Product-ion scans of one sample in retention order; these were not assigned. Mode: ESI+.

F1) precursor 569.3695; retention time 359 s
MZ         intensity
81.071     6
87.043     9
89.059     19
95.084     14
109.100    7
119.085    6
133.085    30
135.116    10
147.116    7
149.131    6
177.110    13
279.230    22
323.255    100
324.259    20

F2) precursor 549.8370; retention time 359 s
MZ         intensity
89.060     13
95.086     6
107.084    9
109.101    9
133.085    29
135.116    6
147.116    5
177.110    11
243.211    6
261.221    8
279.228    31
280.235    7
323.255    100
324.257    21

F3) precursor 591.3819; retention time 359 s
MZ         intensity
81.069     7
89.059     15
95.087     6
111.043    5
113.095    5
125.094    5
133.085    30
135.116    6
149.132    5
177.111    13
279.228    25
323.255    100
324.257    24
525.285    6

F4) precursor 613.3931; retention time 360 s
MZ         intensity
87.043     11
89.059     23
133.086    30
147.117    7
155.070    11
177.111    11
261.224    7
279.230    16
280.233    7
295.225    10
305.244    7
323.253    100
324.259    22
611.311    7

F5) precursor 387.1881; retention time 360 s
MZ         intensity
83.049     4
101.057    3
147.114    4
175.014    100
176.016    5
193.024    9
227.045    9
231.078    14
232.082    3
249.087    3
275.067    13
331.127    51
332.135    9
387.193    5

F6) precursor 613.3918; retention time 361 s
MZ         intensity
87.043     12
89.059     37
131.070    9
133.085    40
171.137    8
177.112    21
261.127    7
279.228    19
280.231    7
295.221    11
323.255    100
324.260    26
325.256    9
481.259    9

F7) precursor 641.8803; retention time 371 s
MZ         intensity
87.044     7
89.060     21
113.061    6
133.086    40
177.112    17
199.170    100
200.172    14
243.121    7
261.130    6
279.230    16
287.148    6
323.256    27
324.259    7
640.364    6

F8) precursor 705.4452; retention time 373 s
MZ         intensity
89.059     19
113.058    7
131.070    6
133.086    43
155.143    6
177.111    15
199.169    100
200.173    17
221.137    8
279.232    9
323.258    14
324.261    6
525.276    7
569.307    6

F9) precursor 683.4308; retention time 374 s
MZ         intensity
85.101     6
89.059     23
133.086    41
155.142    8
177.112    19
199.169    100
200.172    12
321.242    8
323.256    30
324.258    9
325.274    11
437.231    7
481.261    8
680.454    19

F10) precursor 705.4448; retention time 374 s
MZ         intensity
87.043     10
89.059     28
111.046    6
133.085    48
155.146    6
177.111    16
185.154    20
199.169    100
200.170    14
323.254    16
324.258    8
325.273    7
437.229    7
481.255    7

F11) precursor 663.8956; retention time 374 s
MZ         intensity
87.044     8
89.058     27
131.068    7
133.086    43
134.091    7
155.068    12
177.112    27
185.153    10
199.168    100
200.170    10
323.256    14
481.262    7
525.280    8
662.387    10

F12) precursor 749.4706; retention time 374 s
MZ         intensity
89.059     28
99.045     5
133.085    45
177.112    16
185.153    10
199.169    100
200.173    13
243.122    5
323.259    6
324.261    5
327.198    6
331.174    8
349.181    5
393.207    6

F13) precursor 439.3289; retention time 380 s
MZ         intensity
81.069     7
95.085     11
109.100    4
123.116    3
135.116    3
137.132    6
149.132    3
161.107    100
162.110    13
173.135    4
191.141    2
279.232    12
280.233    3
437.190    20

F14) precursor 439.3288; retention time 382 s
MZ         intensity
67.054     4
81.069     11
95.085     10
107.085    4
109.100    6
123.116    3
131.084    2
135.116    3
137.132    5
149.133    4
161.107    100
162.110    13
173.132    4
279.231    10

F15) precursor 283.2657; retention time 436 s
MZ         intensity
113.965    5
180.083    100
181.091    12
190.875    12
200.873    5
208.885    27
210.901    4
213.891    5
218.869    6
226.897    18
231.903    9
236.880    15
249.912    4
271.123    3

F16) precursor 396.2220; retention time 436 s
MZ         intensity
143.003    6
159.979    7
167.041    5
189.008    6
243.065    6
256.883    8
335.169    28
336.168    5
337.185    22
353.178    18
354.188    8
355.196    100
356.199    26

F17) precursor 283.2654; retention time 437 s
MZ         intensity
113.965    4
180.083    100
181.091    7
190.874    11
195.096    4
200.871    3
208.885    20
210.901    3
213.892    3
218.871    3
226.896    11
231.901    6
236.881    9
271.125    4

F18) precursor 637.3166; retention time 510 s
MZ         intensity
147.120    7
189.169    2
239.051    3
337.031    26
338.031    3
393.095    35
394.100    8
469.126    5
525.189    35
526.193    10
581.253    100
582.258    32
583.258    6
637.316    35

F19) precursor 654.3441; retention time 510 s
MZ         intensity
133.090    4
309.286    29
310.289    6
337.033    9
393.095    19
394.098    4
525.191    20
526.192    4
581.254    100
582.258    36
583.256    6
637.318    76
638.320    34
639.326    4

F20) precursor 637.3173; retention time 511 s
MZ         intensity
147.120    13
309.285    4
337.033    36
338.036    7
393.095    36
394.098    9
469.129    7
470.130    4
525.191    37
526.194    9
581.255    100
582.256    33
583.258    8
637.317    34

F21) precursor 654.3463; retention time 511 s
MZ         intensity
89.061     5
309.285    70
310.288    13
311.300    11
337.031    10
393.095    21
525.192    19
526.193    5
581.253    100
582.258    32
583.265    6
637.318    69
638.323    24
639.332    5

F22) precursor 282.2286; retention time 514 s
MZ         intensity
113.965    6
134.100    92
135.099    5
190.877    16
200.875    9
208.889    36
209.891    6
210.132    39
211.141    20
218.876    10
226.900    18
231.905    10
236.884    22
282.230    100

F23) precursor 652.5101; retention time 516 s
MZ         intensity
89.061     4
133.089    5
177.116    3
307.268    2
309.287    100
310.290    23
311.294    4
581.260    2
635.484    2

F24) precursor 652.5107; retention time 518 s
MZ         intensity
89.061     3
133.090    7
177.114    2
188.017    2
309.286    100
310.289    23
311.171    3
311.294    5
312.173    2
347.198    7
348.199    2
367.207    2
650.436    2
652.515    2

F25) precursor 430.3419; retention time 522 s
MZ         intensity
109.104    5
111.119    4
120.085    100
121.087    10
135.120    5
166.091    35
167.094    4
184.081    5
256.008    5
309.290    8
427.318    9
427.356    5
428.308    5
428.355    5

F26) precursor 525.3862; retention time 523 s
MZ         intensity
311.300    2
522.610    19
523.376    4
523.613    12
525.388    100

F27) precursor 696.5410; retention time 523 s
MZ         intensity
89.062     3
133.089    10
177.118    3
195.131    2
283.273    3
309.250    4
309.288    100
310.288    18
311.299    4
679.512    2
692.960    2
693.632    3
694.635    2
696.550    2

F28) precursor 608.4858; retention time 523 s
MZ         intensity
83.088     1
89.061     2
133.091    3
309.287    100
310.289    23
311.299    2
327.208    1

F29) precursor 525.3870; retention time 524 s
MZ         intensity
184.893    1
310.294    1
501.133    1
509.369    1
522.610    18
523.370    3
523.610    9
525.389    100

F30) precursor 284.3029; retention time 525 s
MZ         intensity
88.077     4
102.094    6
116.109    5
190.878    8
200.874    4
208.888    23
209.891    5
220.878    4
226.901    10
228.904    5
231.906    6
233.908    3
236.884    11
284.302    100

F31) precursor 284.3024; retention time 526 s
MZ         intensity
83.087     6
97.068     8
102.091    6
134.099    6
135.121    13
163.150    7
190.877    8
200.873    6
208.891    20
209.889    6
218.873    7
226.904    22
236.885    13
284.304    100

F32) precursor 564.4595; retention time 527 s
MZ         intensity
89.062     1
109.105    1
121.105    1
133.091    2
184.081    1
247.249    2
256.009    2
265.262    4
283.270    3
309.288    100
310.289    25
311.294    4
430.310    1
561.337    2

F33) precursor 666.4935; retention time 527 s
MZ         intensity
87.044     2
89.062     3
111.048    3
123.121    2
133.088    5
177.114    3
239.246    3
283.271    100
284.274    25
285.276    3
309.286    5
367.291    5
413.188    5
649.466    3

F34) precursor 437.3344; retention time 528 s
MZ         intensity
184.078    12
256.008    3
264.277    4
437.333    100

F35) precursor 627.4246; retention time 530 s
MZ         intensity
73.030     2
283.274    3
284.281    2
285.278    2
309.289    3
371.177    2
624.383    2
625.398    2
627.422    100

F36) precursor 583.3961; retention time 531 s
MZ         intensity
184.077    2
271.128    2
283.272    3
284.277    1
327.149    4
362.289    1
583.397    100

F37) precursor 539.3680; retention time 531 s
MZ         intensity
87.046     3
133.092    3
282.285    4
283.274    10
309.286    4
536.627    3
539.371    100

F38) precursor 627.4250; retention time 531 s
MZ         intensity
283.272    8
284.277    3
309.288    11
310.291    4
311.301    3
624.053    5
625.393    6
625.894    3
627.426    100

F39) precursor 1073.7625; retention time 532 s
MZ         intensity
87.048     3
89.063     2
133.090    8
177.117    4
265.258    7
283.272    18
309.288    100
310.291    26
311.294    5
1070.266   6
1070.758   4
1071.282   5
1071.771   3
1073.759   19

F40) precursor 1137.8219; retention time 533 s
MZ         intensity
89.061     2
133.090    5
177.117    2
265.260    3
283.272    6
309.287    100
310.291    19
311.295    4
335.307    1
353.315    2
481.272    2
1135.338   2
1136.294   2
1137.828   4

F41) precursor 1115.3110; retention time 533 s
MZ         intensity
87.047     2
89.062     4
133.090    7
177.118    3
265.260    3
283.271    9
307.271    2
309.288    100
310.291    24
311.297    3
353.312    3
441.373    2
1113.784   2
1115.309   3

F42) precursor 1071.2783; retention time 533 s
MZ         intensity
89.062     4
133.090    9
177.117    3
265.260    3
283.272    13
284.276    3
307.270    3
309.288    100
310.291    28
311.296    3
335.302    2
1067.718   2
1069.754   4
1071.269   4

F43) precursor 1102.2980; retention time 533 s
MZ         intensity
89.062     4
133.090    9
177.119    4
265.262    3
283.271    44
284.273    9
307.271    2
309.287    100
310.291    19
311.301    4
353.313    2
525.392    2
1100.322   2
1100.765   2

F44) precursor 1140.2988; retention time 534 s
MZ         intensity
89.062     2
133.090    6
177.118    4
265.261    4
283.271    14
309.288    100
310.291    24
311.296    5
353.317    3
1074.267   3
1137.323   5
1137.817   5
1138.326   4
1140.304   26

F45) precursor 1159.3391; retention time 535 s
MZ         intensity
89.062     2
133.090    6
177.118    3
265.261    2
283.271    6
309.288    100
310.291    19
311.299    4
353.316    3
441.369    2
1074.262   2
1156.854   2
1157.804   2
1159.323   2

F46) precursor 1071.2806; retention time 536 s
MZ         intensity
87.046     2
89.062     3
133.090    7
177.118    3
221.148    2
265.261    3
283.271    15
284.276    3
307.274    2
309.288    100
310.291    22
311.297    3
1069.760   5
1071.277   3

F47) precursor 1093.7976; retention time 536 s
MZ         intensity
89.062     4
133.090    9
177.117    5
265.261    3
283.272    11
284.275    3
307.272    2
309.288    100
310.291    20
311.301    6
353.316    2
1091.771   4
1092.273   4
1093.789   4

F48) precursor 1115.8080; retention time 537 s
MZ         intensity
89.062     3
133.091    5
177.118    4
265.263    3
283.272    9
309.288    100
310.291    21
311.298    4
335.304    2
353.316    3
1112.822   2
1113.792   2
1114.291   3
1115.802   3

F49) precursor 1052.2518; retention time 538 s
MZ         intensity
89.062     3
133.091    9
177.116    3
265.261    5
283.273    19
284.276    5
309.288    100
310.291    23
311.299    6
1048.255   3
1049.271   5
1049.773   5
1050.270   4
1052.250   26

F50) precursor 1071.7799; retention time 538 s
MZ         intensity
87.047     2
89.062     3
133.090    6
177.118    3
265.262    4
283.271    12
284.277    2
309.289    100
310.291    21
311.295    3
353.312    2
1069.758   5
1070.251   4
1071.778   2

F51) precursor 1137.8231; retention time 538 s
MZ         intensity
87.047     2
89.062     2
133.090    6
177.117    3
265.262    4
283.272    6
309.288    100
310.291    20
311.298    3
353.318    2
441.374    2
1074.258   2
1135.797   2
1137.817   4

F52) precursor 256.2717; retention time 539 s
MZ         intensity
70.067     15
83.089     7
84.081     12
85.106     5
95.088     4
98.105     4
115.969    7
238.262    21
256.272    100

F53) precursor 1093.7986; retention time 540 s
MZ         intensity
89.063     2
133.090    7
177.119    3
265.260    4
283.272    11
284.276    3
307.274    2
309.288    100
310.292    20
311.296    4
353.316    2
1091.769   3
1092.276   5
1093.794   3

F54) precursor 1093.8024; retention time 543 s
MZ         intensity
89.062     3
133.090    6
177.118    3
265.261    4
283.273    10
284.276    3
291.278    2
309.289    100
310.292    22
311.298    3
353.315    3
1091.782   3
1092.276   4
1093.800   3

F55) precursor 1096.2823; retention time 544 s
MZ         intensity
89.063     3
133.091    7
177.118    4
265.262    4
283.272    17
309.289    100
310.292    24
311.298    4
1092.281   4
1092.784   3
1093.294   4
1093.794   5
1094.303   4
1096.279   25

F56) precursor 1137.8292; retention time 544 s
MZ         intensity
89.063     2
133.090    6
177.118    3
265.261    3
283.272    6
291.279    2
309.289    100
310.292    22
311.299    3
335.307    2
353.316    2
1135.804   2
1136.307   2
1137.823   4

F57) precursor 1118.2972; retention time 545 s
MZ         intensity
89.062     3
133.090    6
265.261    3
283.273    13
284.276    3
309.289    100
310.292    24
311.298    4
353.316    3
1114.790   3
1115.319   5
1115.817   7
1116.314   4
1118.295   23

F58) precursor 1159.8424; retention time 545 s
MZ         intensity
89.063     2
133.090    7
177.118    3
265.261    3
283.272    7
309.289    100
310.292    21
311.299    3
353.314    3
1074.262   2
1157.360   2
1157.822   2
1158.321   2
1159.835   4

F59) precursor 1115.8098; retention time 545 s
MZ         intensity
89.062     4
133.090    6
177.118    3
265.262    3
283.273    7
284.274    2
309.289    100
310.292    20
311.296    3
353.317    2
569.421    1
1113.781   2
1114.290   2
1115.814   3

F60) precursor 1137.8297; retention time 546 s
MZ         intensity
89.062     2
133.090    7
177.118    3
265.262    4
283.272    7
291.278    1
309.289    100
310.292    21
311.297    3
353.316    2
1135.348   2
1135.802   2
1136.310   2
1137.827   4

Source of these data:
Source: Leptospira
Mass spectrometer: maXis
Method: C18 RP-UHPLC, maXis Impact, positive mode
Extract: 10 mL culture volume extracted
Medium: minimal medium (MM)
Repository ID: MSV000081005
